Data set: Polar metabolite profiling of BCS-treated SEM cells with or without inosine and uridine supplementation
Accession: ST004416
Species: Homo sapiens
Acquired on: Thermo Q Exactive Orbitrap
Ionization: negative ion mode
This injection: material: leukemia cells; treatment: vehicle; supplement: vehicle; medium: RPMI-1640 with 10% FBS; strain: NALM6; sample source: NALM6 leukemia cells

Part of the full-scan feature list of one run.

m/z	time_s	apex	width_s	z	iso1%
98.743	903	2.7e4	165	-	-
215.986	903	2.5e4	35	-	-
191.025	903	2.4e4	10	-	-
410.931	904	1.8e5	23	-	-
410.937	904	1.5e5	19	-	-
410.923	904	6.0e4	20	-	-
427.958	904	4.7e4	28	-	-
199.992	904	3.7e4	124	-	-
411.013	904	3.4e4	12	-	-
151.995	904	3.1e4	24	-	-
152.997	904	2.7e4	7	-	-
207.031	904	2.6e4	12	-	-
292.892	904	2.4e4	13	-	-
96.960	905	6.8e5	7	-	-
169.989	905	4.2e4	45	-	-
414.951	905	3.9e4	22	-	-
150.003	905	3.8e4	43	-	-
401.036	905	3.6e4	22	-	-
136.941	905	3.1e4	25	-	-
184.026	905	2.3e4	11	-	-
128.037	907	7.5e5	10	-	-
153.993	907	4.0e4	77	-	-
360.889	907	2.9e4	8	-	-
156.003	907	2.9e4	12	-	-
194.988	907	2.7e4	25	-	-
174.938	907	2.7e4	37	-	-
233.031	907	2.4e4	19	-	-
508.927	908	4.7e4	19	-	-
280.903	908	4.3e4	117	-	-
323.984	908	3.7e4	25	-	-
126.987	908	3.4e4	76	-	-
221.083	908	3.1e4	16	-	-
123.030	908	3.0e4	11	-	-
269.212	908	2.6e4	39	-	-
118.024	908	2.4e4	20	-	-
80.965	909	7.5e5	13	-	-
533.059	909	3.5e4	12	-	-
101.036	909	2.4e4	25	-	-
410.983	910	1.2e5	28	-	-
410.736	910	4.5e4	13	-	-
